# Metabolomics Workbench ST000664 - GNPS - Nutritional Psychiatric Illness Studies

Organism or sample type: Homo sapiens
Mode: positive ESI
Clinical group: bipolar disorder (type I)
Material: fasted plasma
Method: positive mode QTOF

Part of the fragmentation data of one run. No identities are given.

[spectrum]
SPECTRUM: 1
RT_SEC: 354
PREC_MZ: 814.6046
# mass|rel_int
184.0730|0.14
756.5512|1.00
814.6000|0.24

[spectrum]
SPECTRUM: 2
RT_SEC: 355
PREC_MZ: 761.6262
# mass|rel_int
184.0730|0.27
703.5723|1.00
761.6200|0.14

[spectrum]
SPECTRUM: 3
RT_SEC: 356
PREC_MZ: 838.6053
# mass|rel_int
184.0728|0.11
780.5497|1.00
838.6022|0.15

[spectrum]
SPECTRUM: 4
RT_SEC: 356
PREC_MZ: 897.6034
# mass|rel_int
184.0737|0.20
703.5726|1.00
897.5962|0.19

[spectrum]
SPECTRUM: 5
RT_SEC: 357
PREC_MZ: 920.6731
# mass|rel_int
667.4769|0.15
725.5561|0.20
726.5587|1.00
920.6760|0.20

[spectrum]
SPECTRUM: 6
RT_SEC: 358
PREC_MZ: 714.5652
# mass|rel_int
184.0727|0.34
542.4911|0.22
573.4843|0.06
666.4778|0.33
703.5700|1.00
714.5591|0.14

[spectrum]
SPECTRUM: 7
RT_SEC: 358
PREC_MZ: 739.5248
# mass|rel_int
59.0637|0.02
184.0692|0.08
185.0732|0.02
598.4651|0.01
598.4924|0.04
598.5150|0.02
704.5685|0.04
737.1848|0.03
739.5275|1.00

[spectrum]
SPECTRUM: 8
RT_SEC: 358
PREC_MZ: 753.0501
# mass|rel_int
184.0720|0.50
524.3228|0.05
542.4946|0.24
543.4916|0.05
619.4586|0.30
666.4750|0.37
694.4343|0.06
701.3393|0.06
703.5672|0.88
704.5854|0.04
725.5525|1.00
743.4528|0.29
743.4803|0.16
753.0392|0.28

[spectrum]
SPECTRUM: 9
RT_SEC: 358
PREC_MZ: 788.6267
# mass|rel_int
184.0731|0.21
603.5318|0.05
647.5031|0.02
730.5330|0.18
770.6223|0.01
788.6225|1.00

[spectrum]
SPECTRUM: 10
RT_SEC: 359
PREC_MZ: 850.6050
# mass|rel_int
184.0724|0.11
792.5528|1.00
850.6042|0.17

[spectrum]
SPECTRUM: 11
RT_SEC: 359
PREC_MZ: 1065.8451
# mass|rel_int
184.0734|0.19
666.4614|0.07
666.4884|0.12
703.5740|1.00
704.5803|0.06
725.5513|0.75
725.6008|0.05

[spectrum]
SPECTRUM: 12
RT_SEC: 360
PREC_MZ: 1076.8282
# mass|rel_int
542.4882|0.09
666.4760|0.15
725.5548|1.00
726.5521|0.10
1076.8358|0.49

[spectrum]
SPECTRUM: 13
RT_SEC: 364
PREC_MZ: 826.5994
# mass|rel_int
184.0733|0.14
768.5515|1.00
826.5966|0.44

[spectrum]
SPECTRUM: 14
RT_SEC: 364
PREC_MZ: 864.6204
# mass|rel_int
184.0734|0.11
806.5671|1.00
864.6180|0.18

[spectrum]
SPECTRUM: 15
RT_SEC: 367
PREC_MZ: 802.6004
# mass|rel_int
184.0731|0.17
619.4667|0.40
743.4599|0.40
744.5514|1.00

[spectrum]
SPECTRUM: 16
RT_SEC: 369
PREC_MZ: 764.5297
# mass|rel_int
184.0742|0.20
623.5016|0.31
706.5358|1.00

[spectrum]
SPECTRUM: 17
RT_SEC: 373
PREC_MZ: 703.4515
# mass|rel_int
184.0741|1.00
703.4505|0.28

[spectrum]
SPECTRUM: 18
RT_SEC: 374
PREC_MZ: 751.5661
# mass|rel_int
184.0760|0.01
476.3090|0.02
568.5048|0.17
692.4739|0.06
692.5004|0.16
751.5646|1.00

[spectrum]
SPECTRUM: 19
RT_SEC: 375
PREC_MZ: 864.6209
# mass|rel_int
184.0740|0.11
806.5646|1.00
864.6187|0.12

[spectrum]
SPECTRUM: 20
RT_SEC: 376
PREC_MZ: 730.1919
# mass|rel_int
184.0734|1.00
185.0762|0.07

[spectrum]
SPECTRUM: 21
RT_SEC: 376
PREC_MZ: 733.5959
# mass|rel_int
184.0737|1.00
185.0768|0.29
731.2048|0.05

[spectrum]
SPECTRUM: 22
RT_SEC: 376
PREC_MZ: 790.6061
# mass|rel_int
184.0733|0.17
732.5518|1.00
790.5947|0.26

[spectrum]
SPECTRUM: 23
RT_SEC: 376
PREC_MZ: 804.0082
# mass|rel_int
184.0720|0.75
185.0752|0.08
621.4895|0.04
745.4845|0.09
745.5484|0.10
782.5634|0.88
783.5677|1.00
784.5736|0.47

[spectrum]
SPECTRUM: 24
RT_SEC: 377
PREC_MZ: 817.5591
# mass|rel_int
184.0729|0.31
645.4778|0.17
759.5710|0.23
769.4691|0.16
806.5642|1.00
807.5732|0.17
808.5721|0.15
809.5737|0.17
810.5781|0.10

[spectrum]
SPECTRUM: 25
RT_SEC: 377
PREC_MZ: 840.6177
# mass|rel_int
184.0732|0.12
782.5673|1.00
840.6158|0.13

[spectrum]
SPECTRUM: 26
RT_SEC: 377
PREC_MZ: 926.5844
# mass|rel_int
184.0727|0.10
732.5502|1.00
926.5768|0.28

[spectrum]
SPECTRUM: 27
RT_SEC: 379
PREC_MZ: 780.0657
# mass|rel_int
184.0726|1.00
185.0762|0.09
721.4766|0.06
732.5513|0.06
733.5611|0.06
758.5660|0.72
759.5681|0.98
760.5763|0.49

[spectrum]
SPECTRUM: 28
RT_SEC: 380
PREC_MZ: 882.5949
# mass|rel_int
184.0732|0.14
605.5493|0.69
782.5587|0.08
783.5702|0.33
865.5717|0.08
882.5822|1.00

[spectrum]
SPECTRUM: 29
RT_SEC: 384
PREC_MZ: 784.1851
# mass|rel_int
184.0735|1.00
185.0765|0.22

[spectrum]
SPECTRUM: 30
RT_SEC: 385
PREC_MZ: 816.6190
# mass|rel_int
184.0733|0.14
758.5663|1.00
816.6191|0.14

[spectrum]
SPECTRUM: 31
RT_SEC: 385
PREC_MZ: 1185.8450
# mass|rel_int
184.0724|0.20
758.5721|0.60
759.5713|0.33
780.5537|0.39
781.5508|0.19
782.5619|1.00
783.5724|0.36
804.5529|0.30
805.5492|0.25
806.5645|0.40
807.5749|0.22
808.5815|0.30
830.5533|0.29
1185.8444|0.54

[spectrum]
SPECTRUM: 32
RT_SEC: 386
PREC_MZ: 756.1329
# mass|rel_int
184.0728|1.00

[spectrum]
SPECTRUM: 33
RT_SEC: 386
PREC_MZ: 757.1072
# mass|rel_int
184.0730|1.00
185.0767|0.09
732.5502|0.05
733.5536|0.05
754.5398|0.12
755.5444|0.05

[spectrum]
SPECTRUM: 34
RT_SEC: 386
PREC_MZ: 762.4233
# mass|rel_int
184.0733|1.00
185.0755|0.47
186.0776|0.46
187.0809|0.11

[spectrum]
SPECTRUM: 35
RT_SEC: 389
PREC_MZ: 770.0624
# mass|rel_int
184.0736|0.52
580.5366|0.14
597.4857|0.15
598.4883|0.08
721.4777|0.17
722.4783|0.10
758.5660|1.00
759.5703|0.75
760.5675|0.05
770.0599|0.16

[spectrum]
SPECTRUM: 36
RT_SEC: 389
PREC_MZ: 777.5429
# mass|rel_int
184.0730|0.04
478.3264|0.08
502.3318|0.11
521.2978|0.01
575.5018|0.05
637.4333|0.01
649.4195|0.05
664.2567|0.01
719.5925|0.01
737.4438|0.01
758.5608|0.06
759.5746|0.02
772.5157|0.01
777.5380|1.00

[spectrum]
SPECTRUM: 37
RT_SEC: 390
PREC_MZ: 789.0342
# mass|rel_int
125.0018|0.07
184.0730|1.00
185.0774|0.19
186.0775|0.17
599.5053|0.07
730.5732|0.15
758.5599|0.63
759.5705|0.26
760.5588|0.12
783.5721|0.10
784.5585|0.15
784.5859|0.37
785.5736|0.16
785.6066|0.15

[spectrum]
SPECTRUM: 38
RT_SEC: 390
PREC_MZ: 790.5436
# mass|rel_int
184.0729|0.55
605.5474|0.55
649.5167|1.00
732.5533|0.16
782.5642|0.09

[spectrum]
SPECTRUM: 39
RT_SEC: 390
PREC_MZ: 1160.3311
# mass|rel_int
184.0735|0.12
717.5804|0.04
718.5972|0.06
721.4743|0.07
746.5556|0.04
758.5677|0.79
759.5706|0.07
780.5490|1.00
781.5556|0.23
782.5640|0.41
804.5521|0.40
805.5582|0.05
1160.3337|0.51

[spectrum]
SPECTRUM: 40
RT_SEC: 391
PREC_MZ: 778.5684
# mass|rel_int
184.0722|0.21
479.3412|0.01
502.3285|0.01
503.3238|0.01
575.5056|0.01
579.5342|0.03
637.5164|0.23
720.5573|0.04
758.5655|0.22
778.5636|1.00

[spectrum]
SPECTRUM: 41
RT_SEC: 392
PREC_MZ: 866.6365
# mass|rel_int
184.0733|0.11
808.5821|1.00
866.6310|0.16

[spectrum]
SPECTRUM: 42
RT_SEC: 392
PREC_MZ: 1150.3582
# mass|rel_int
184.0730|0.12
758.5660|1.00
759.5676|0.26
760.5651|0.06
782.5649|0.10
783.5684|0.09
784.5848|0.43

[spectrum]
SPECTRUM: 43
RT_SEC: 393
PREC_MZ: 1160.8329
# mass|rel_int
184.0734|0.17
746.5626|0.33
747.5721|0.16
758.5701|1.00
759.5714|0.39
780.5520|0.72
781.5536|0.40
782.5659|0.65
783.5683|0.25
784.5745|0.07
784.6038|0.07
804.5447|0.30
805.5504|0.14
1160.8358|0.55

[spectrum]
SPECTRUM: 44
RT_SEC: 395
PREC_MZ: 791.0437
# mass|rel_int
124.9999|0.04
184.0734|1.00
605.5483|0.06
649.5198|0.08
758.5667|0.13
782.5704|0.25
784.5835|0.09
791.0502|0.27

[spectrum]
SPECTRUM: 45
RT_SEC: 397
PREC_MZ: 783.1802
# mass|rel_int
184.0733|1.00
185.0764|0.08
758.5657|0.05
759.5703|0.05
780.5513|0.05
781.5529|0.04

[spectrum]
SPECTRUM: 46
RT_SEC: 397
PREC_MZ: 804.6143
# mass|rel_int
184.0730|0.45
621.4841|0.26
745.4763|0.25
746.5652|1.00
782.5674|0.27
783.5693|0.22
784.5835|0.70
785.5873|0.13

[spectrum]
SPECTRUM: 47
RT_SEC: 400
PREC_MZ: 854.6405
# mass|rel_int
184.0726|0.12
796.5814|1.00
854.6321|0.23

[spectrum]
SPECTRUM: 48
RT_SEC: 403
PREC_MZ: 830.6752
# mass|rel_int
184.0728|0.15
647.4977|0.28
771.4907|0.30
772.5816|1.00

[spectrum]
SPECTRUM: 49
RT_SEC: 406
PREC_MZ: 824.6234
# mass|rel_int
184.0736|0.17
766.5724|1.00

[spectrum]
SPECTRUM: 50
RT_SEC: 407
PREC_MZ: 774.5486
# mass|rel_int
184.0735|1.00
185.0763|0.28
186.0773|0.11
385.2734|0.81
390.2764|0.37
508.2803|0.05
633.5206|0.26
772.1031|0.04

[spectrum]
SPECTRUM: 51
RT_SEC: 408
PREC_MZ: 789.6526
# mass|rel_int
184.0727|0.62
185.0771|0.07
186.0769|0.06
606.4867|0.06
730.4836|0.37
731.6029|1.00
760.5735|0.11
768.5831|0.06
772.5844|0.12
782.5595|0.06
784.5783|0.19

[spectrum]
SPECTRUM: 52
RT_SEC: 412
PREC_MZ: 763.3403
# mass|rel_int
184.0735|1.00
185.0763|0.38
186.0780|0.25

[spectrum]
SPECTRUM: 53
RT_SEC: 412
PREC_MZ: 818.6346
# mass|rel_int
184.0735|0.17
760.5815|1.00

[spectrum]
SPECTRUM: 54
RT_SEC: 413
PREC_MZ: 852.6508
# mass|rel_int
184.0732|0.11
794.6031|1.00
852.6548|0.12

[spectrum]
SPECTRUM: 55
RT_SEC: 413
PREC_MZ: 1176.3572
# mass|rel_int
184.0735|0.12
758.5692|0.10
760.5801|1.00
761.5875|0.36
762.5861|0.14
782.5649|0.34
794.6016|0.14
795.6084|0.23
796.6016|0.22
798.6024|0.15
810.5883|0.13
832.5737|0.20
834.5920|0.17
1176.3563|0.47

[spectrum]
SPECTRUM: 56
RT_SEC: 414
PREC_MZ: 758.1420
# mass|rel_int
184.0730|1.00

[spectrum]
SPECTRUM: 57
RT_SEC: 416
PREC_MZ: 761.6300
# mass|rel_int
125.0007|0.08
184.0734|1.00
185.0761|0.43
759.1430|0.17

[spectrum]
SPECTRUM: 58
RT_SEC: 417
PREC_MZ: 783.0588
# mass|rel_int
184.0732|1.00
185.0758|0.06
577.5195|0.07
599.5018|0.23
600.5027|0.07
723.4895|0.26
724.4995|0.09
760.5829|0.27
761.5864|0.33
762.5876|0.17

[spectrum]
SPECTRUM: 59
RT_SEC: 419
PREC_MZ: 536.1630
# mass|rel_int
147.0653|0.10
149.0455|0.04
221.0853|0.06
281.0508|0.81
299.0618|0.10
326.9663|0.14
341.0187|0.10
415.0376|0.23
503.1068|0.33
519.1381|0.25
536.1645|1.00

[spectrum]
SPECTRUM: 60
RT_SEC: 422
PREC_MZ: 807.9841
# mass|rel_int
184.0733|0.49
185.0763|0.05
786.5990|0.91
787.6019|1.00
788.6045|0.22

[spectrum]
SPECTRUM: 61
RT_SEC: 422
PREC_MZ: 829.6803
# mass|rel_int
184.0730|0.24
506.3592|0.01
526.3215|0.01
771.6081|0.10
810.5954|0.06
811.6677|0.03
829.6732|1.00

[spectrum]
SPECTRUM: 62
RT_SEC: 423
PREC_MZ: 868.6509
# mass|rel_int
184.0735|0.11
810.5992|1.00
868.6528|0.15

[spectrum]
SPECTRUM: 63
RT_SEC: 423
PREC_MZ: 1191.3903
# mass|rel_int
184.0737|0.06
786.5989|1.00
787.6025|0.14
808.5814|0.08
809.5858|0.08
810.5977|0.52
811.5975|0.06
1191.3815|0.06

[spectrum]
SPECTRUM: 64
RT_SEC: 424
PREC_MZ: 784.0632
# mass|rel_int
184.0739|1.00
185.0769|0.05
762.5865|0.04

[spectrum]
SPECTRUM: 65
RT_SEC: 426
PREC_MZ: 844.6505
# mass|rel_int
184.0743|0.12
786.5981|1.00
844.6512|0.14

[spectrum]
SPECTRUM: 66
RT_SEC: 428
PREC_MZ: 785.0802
# mass|rel_int
184.0734|1.00
185.0768|0.06
760.5836|0.11
761.5835|0.08
782.5624|0.14
783.5620|0.12
785.0812|0.06

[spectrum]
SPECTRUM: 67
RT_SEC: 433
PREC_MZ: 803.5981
# mass|rel_int
184.0738|0.26
744.5842|0.07
745.5914|1.00
774.6008|0.06
786.6044|0.06

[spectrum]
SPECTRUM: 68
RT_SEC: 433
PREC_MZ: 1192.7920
# mass|rel_int
184.0743|0.02
259.1695|0.20
534.5187|0.02
552.5362|0.01
786.5978|0.09
787.5988|0.05
812.6121|0.08
813.6069|0.03
1007.5865|0.08
1045.6302|0.02
1063.6466|0.14
1119.7084|0.12
1175.7662|0.07
1192.7942|1.00

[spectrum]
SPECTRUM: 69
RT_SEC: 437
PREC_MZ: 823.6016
# mass|rel_int
184.0731|0.77
185.0778|0.11
651.5291|0.12
775.5197|0.17
809.5790|0.05
812.6122|1.00
813.6200|0.09
814.6206|0.15

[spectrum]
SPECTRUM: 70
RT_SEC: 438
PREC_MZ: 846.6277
# mass|rel_int
184.0734|0.18
787.6014|0.11
788.6031|0.86
834.5999|0.05
846.6337|1.00

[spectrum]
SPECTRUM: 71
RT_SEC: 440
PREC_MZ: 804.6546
# mass|rel_int
184.0727|0.14
746.6024|1.00
804.6509|0.17

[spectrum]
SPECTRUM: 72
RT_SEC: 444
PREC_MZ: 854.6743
# mass|rel_int
184.0727|0.12
796.6183|1.00
854.6671|0.16

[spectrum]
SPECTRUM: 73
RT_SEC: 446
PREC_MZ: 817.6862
# mass|rel_int
184.0727|0.29
758.5388|0.06
759.5677|0.15
759.6327|1.00

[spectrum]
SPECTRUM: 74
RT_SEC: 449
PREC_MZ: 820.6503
# mass|rel_int
184.0741|0.18
762.5990|1.00

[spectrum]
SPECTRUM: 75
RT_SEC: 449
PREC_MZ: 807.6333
# mass|rel_int
184.0734|0.04
624.5681|0.13
748.5001|0.01
748.5559|0.18
788.6066|0.03
807.6295|1.00

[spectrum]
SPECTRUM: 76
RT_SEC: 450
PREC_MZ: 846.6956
# mass|rel_int
184.0730|0.11
788.6103|1.00

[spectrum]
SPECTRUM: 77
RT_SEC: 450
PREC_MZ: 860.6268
# mass|rel_int
146.9808|0.05
184.0724|0.06
655.5637|0.11
677.5449|0.77
788.6159|0.13
801.5341|1.00
802.6204|0.15

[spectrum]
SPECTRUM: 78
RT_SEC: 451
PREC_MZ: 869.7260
# mass|rel_int
184.0728|0.16
811.5806|0.05
811.6617|1.00

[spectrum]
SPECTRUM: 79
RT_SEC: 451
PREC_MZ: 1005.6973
# mass|rel_int
184.0723|0.11
810.5938|0.05
811.5881|0.16
811.6589|1.00
1005.6922|0.16

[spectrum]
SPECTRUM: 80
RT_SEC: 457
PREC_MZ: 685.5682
# mass|rel_int
337.2715|0.15
338.2713|0.15
339.2873|0.90
340.2919|0.94
342.3053|0.24
384.3179|0.25
386.2719|0.25
430.0947|0.13
575.4955|0.18
650.5156|0.27
650.5484|0.41
650.5754|1.00
668.5233|0.65
668.5701|0.15

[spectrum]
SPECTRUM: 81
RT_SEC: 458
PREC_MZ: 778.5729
# mass|rel_int
184.0700|0.03
185.0758|0.01
307.2996|0.01
387.2881|0.31
392.2925|0.14
420.3218|0.02
510.3106|0.01
637.5518|0.08
720.5822|0.06
776.0976|0.02
778.5688|1.00

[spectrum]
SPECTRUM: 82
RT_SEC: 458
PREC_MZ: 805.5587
# mass|rel_int
184.0731|0.90
622.4870|0.09
746.6033|0.16
747.6013|0.80
762.5751|0.07
763.5683|0.08
788.6115|0.33
789.6073|0.09
789.6315|0.07
796.6375|0.09
799.6523|0.07
799.6771|0.11
800.6707|0.12
805.5680|1.00

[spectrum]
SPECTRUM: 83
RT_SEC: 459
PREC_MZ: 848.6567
# mass|rel_int
184.0732|0.17
789.6158|0.07
790.6201|0.53
848.6507|1.00

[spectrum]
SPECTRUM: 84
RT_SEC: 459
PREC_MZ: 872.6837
# mass|rel_int
184.0731|0.11
814.6272|1.00

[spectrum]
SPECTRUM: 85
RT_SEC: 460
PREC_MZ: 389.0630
# mass|rel_int
116.9678|0.26
195.0359|1.00
371.0542|0.19
389.0661|0.07

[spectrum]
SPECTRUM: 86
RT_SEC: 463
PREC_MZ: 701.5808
# mass|rel_int
59.0628|0.37
184.0747|0.02
495.2600|0.03
551.3336|0.02
701.5742|1.00

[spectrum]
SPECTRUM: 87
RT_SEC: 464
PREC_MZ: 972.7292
# mass|rel_int
264.2688|0.16
612.5795|0.04
612.6130|0.13
630.6149|0.86
648.6207|0.10
792.6722|0.04
810.5833|0.07
954.7134|0.78
954.7795|0.05
972.7305|1.00

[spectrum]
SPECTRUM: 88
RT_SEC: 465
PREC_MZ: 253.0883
# mass|rel_int
59.0631|0.43
116.9687|0.65
134.9788|0.05
195.0361|1.00
253.0888|0.10

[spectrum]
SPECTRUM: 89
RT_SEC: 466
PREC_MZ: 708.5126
# mass|rel_int
439.1987|0.07
495.2653|0.14
551.3271|0.32
593.5386|0.04
607.3710|0.03
607.3881|0.24
663.4522|0.75
667.2399|0.06
708.5101|1.00

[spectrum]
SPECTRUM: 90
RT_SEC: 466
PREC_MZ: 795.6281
# mass|rel_int
184.0734|0.03
612.5673|0.11
736.5600|0.22
795.6273|1.00

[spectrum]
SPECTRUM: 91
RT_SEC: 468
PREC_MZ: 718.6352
# mass|rel_int
83.0891|0.02
100.1117|0.24
124.9986|0.02
184.0733|0.50
319.2015|0.10
320.1942|0.09
320.2141|0.04
321.2106|0.03
331.2859|0.02
341.3004|0.03
657.4639|0.05
658.4583|0.06
658.4824|0.11
718.6252|1.00
